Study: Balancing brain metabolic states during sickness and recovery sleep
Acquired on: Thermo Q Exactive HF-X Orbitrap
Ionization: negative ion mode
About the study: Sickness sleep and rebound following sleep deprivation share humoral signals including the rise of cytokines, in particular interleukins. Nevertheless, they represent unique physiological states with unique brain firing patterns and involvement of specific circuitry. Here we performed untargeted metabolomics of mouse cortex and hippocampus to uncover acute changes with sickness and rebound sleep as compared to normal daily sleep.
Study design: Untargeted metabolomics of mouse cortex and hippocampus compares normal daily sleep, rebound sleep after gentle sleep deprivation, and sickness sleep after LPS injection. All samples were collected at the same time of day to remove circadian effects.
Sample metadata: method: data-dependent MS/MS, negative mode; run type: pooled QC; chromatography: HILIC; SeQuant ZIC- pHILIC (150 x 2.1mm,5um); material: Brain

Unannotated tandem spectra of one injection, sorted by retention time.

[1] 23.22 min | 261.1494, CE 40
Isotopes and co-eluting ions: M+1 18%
261.1512 | 100.0
93.0345 | 99.8
137.0242 | 98.0
155.0336 | 8.5
139.1123 | 8.1

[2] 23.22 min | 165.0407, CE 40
149.0094 | 100.0
79.9573 | 41.9
121.0293 | 33.3
165.0412 | 20.9
74.9906 | 7.9
93.0009 | 4.0
91.0218 | 4.0
147.8923 | 3.9

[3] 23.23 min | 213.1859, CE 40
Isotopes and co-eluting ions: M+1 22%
213.1862 | 100.0
124.9233 | 3.9

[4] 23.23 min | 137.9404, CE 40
108.0216 | 100.0
111.9375 | 14.4
137.9410 | 6.3
91.0188 | 3.9

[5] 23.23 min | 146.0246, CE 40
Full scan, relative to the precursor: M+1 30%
146.0247 | 100.0
61.9883 | 24.7
82.1060 | 3.0
66.9022 | 2.7

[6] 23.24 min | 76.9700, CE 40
76.9700 | 100.0
59.9851 | 8.3
59.9671 | 2.6
61.9639 | 1.5

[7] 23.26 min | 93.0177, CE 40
74.9907 | 100.0
76.9876 | 60.6
73.0116 | 37.5
65.0396 | 28.9

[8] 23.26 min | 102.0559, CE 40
102.0557 | 100.0
73.0293 | 65.1
61.9882 | 49.6
61.9434 | 11.6

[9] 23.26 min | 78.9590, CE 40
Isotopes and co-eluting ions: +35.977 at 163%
78.9590 | 100.0
78.9189 | 10.2
79.0304 | 1.2

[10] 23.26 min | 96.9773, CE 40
78.9590 | 100.0
78.9667 | 23.1
96.9771 | 10.7

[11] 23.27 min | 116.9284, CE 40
100.9258 | 100.0

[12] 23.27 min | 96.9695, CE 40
78.9590 | 100.0
78.9667 | 24.8
96.9697 | 18.7

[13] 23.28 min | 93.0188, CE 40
74.9907 | 100.0
76.9876 | 58.5
73.0115 | 43.6
65.0396 | 26.3

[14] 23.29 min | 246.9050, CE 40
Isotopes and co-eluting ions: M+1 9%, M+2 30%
246.9055 | 100.0
85.9864 | 2.4
141.1464 | 2.2
85.9927 | 2.2

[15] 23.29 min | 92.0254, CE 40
75.9902 | 100.0
74.9907 | 31.5
92.0253 | 20.0
65.0144 | 17.4
75.9943 | 14.2
59.9670 | 5.5
60.9667 | 5.4

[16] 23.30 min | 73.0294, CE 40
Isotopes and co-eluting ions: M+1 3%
73.0294 | 100.0
71.0137 | 0.9

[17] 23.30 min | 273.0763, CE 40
116.9284 | 100.0
61.9882 | 61.2
254.8730 | 4.5

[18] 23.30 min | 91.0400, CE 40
74.9907 | 100.0
59.9671 | 5.6

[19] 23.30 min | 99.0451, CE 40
57.0344 | 100.0
99.0450 | 78.9

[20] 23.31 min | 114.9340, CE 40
114.9341 | 100.0
97.9312 | 21.3
71.0501 | 19.4
71.0138 | 5.4

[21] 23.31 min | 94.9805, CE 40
77.9695 | 100.0
78.9591 | 8.5

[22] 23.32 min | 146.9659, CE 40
61.9882 | 100.0

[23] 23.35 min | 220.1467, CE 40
220.1470 | 100.0
205.1233 | 28.6
148.0528 | 6.5
55.0442 | 1.2
134.0696 | 1.0

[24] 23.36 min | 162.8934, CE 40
162.8934 | 100.0
116.9207 | 13.3
61.9882 | 12.0
145.8902 | 6.0
89.0426 | 3.9
121.0518 | 3.3
147.0306 | 2.4
119.0501 | 1.8
73.0112 | 1.7
135.0449 | 1.3
60.9932 | 1.0
119.9089 | 0.9

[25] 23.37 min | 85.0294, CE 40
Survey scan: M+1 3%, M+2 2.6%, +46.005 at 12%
85.0294 | 100.0
55.0186 | 5.4

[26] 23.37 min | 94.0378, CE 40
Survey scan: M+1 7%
94.0378 | 100.0
76.9700 | 45.0
66.0348 | 7.0
75.9900 | 3.9

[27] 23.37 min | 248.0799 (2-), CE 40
248.0801 | 100.0
184.0016 | 90.9
184.5040 | 9.3
176.9943 | 7.4
231.9768 | 7.0
232.0005 | 5.7
79.9576 | 3.8
100.7236 | 3.6
481.7836 | 3.5
64.1125 | 3.3
310.8033 | 3.2
143.7473 | 3.0
65.8427 | 2.8

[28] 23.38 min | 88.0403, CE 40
88.0403 | 100.0
71.6983 | 31.0
55.3283 | 29.7
66.7748 | 26.9

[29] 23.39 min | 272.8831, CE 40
116.9285 | 100.0
61.9882 | 39.3
272.8832 | 25.6
232.2094 | 3.5
99.9257 | 3.2

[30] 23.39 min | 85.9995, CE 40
85.9996 | 100.0
58.0295 | 9.1
68.0093 | 8.6

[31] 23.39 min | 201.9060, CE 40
116.9285 | 100.0
99.9257 | 5.5
61.9880 | 3.2

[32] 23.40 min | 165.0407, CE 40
149.0095 | 100.0
79.9573 | 36.6
121.0294 | 32.6
165.0412 | 21.1
74.9908 | 8.8
91.0220 | 5.0
147.8931 | 3.9
150.0321 | 3.7
93.0012 | 3.3

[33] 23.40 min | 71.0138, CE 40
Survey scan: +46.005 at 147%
71.0138 | 100.0
61.8355 | 6.3

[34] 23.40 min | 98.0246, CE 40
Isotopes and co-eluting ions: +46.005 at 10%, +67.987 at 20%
98.0247 | 100.0
86.9659 | 2.9
71.2996 | 2.7
85.7663 | 2.6
50.6642 | 2.5
74.7413 | 2.5
71.3054 | 2.4
55.1010 | 2.3
64.9635 | 2.3
66.6104 | 2.2

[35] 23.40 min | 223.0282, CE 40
223.0284 | 100.0
74.9909 | 15.3
149.0094 | 10.7
206.9978 | 4.8
166.0639 | 3.2
93.0010 | 3.0
206.9192 | 3.0
116.9284 | 2.8
72.9919 | 2.6
78.9590 | 2.5
96.8879 | 2.4

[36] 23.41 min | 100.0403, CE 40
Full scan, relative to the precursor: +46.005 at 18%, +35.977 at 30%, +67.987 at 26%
58.0296 | 100.0
100.0403 | 26.1
53.0435 | 12.5

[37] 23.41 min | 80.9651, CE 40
80.9652 | 100.0
78.9591 | 70.5

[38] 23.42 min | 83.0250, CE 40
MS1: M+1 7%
83.0251 | 100.0
55.0186 | 8.9

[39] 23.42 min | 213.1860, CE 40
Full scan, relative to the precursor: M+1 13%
213.1861 | 100.0
182.8542 | 5.1
79.9688 | 3.9

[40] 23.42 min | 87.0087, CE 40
78.9591 | 100.0
87.0087 | 60.1

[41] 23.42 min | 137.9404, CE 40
108.0216 | 100.0
111.9374 | 15.2
137.9406 | 6.2

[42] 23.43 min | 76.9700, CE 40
76.9700 | 100.0
59.9851 | 8.8
59.9670 | 1.7
61.9639 | 1.4

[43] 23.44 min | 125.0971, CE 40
125.0972 | 100.0
69.0347 | 14.3

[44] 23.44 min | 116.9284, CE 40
100.9258 | 100.0
62.2852 | 3.1

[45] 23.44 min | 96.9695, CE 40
78.9590 | 100.0
78.9667 | 24.7
96.9696 | 17.2

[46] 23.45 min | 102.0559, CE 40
102.0558 | 100.0
61.9881 | 55.7
73.0294 | 40.4

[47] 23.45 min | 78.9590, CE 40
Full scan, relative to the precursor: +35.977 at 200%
78.9590 | 100.0
61.9144 | 0.8

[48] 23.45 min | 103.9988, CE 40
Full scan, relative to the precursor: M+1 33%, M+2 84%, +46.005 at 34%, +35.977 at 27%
60.0088 | 100.0
99.8819 | 39.0

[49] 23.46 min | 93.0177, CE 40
74.9907 | 100.0
76.9876 | 69.4
73.0114 | 37.0
65.0394 | 22.5

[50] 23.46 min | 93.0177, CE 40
74.9907 | 100.0
76.9875 | 68.8
73.0115 | 34.2
65.0395 | 26.3

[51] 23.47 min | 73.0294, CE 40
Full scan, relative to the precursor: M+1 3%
73.0295 | 100.0
72.9929 | 1.5

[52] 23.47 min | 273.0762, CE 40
116.9285 | 100.0
61.9882 | 56.5

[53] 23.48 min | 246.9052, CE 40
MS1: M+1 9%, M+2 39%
246.9053 | 100.0
103.9384 | 3.0
74.9357 | 2.8
50.0030 | 2.8

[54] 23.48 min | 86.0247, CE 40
86.0247 | 100.0
82.0904 | 26.6

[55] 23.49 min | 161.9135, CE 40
115.9206 | 100.0
161.9134 | 17.0
61.9882 | 3.8

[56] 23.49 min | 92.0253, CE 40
75.9901 | 100.0
74.9907 | 28.1
75.9942 | 17.5
65.0144 | 13.9
92.0259 | 9.1
60.9667 | 7.4
59.9671 | 6.1

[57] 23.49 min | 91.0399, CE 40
74.9907 | 100.0
59.9671 | 5.2

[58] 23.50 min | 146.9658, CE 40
61.9882 | 100.0

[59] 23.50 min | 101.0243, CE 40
57.0343 | 100.0
101.0243 | 63.5

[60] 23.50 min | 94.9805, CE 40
77.9695 | 100.0
78.9590 | 5.9
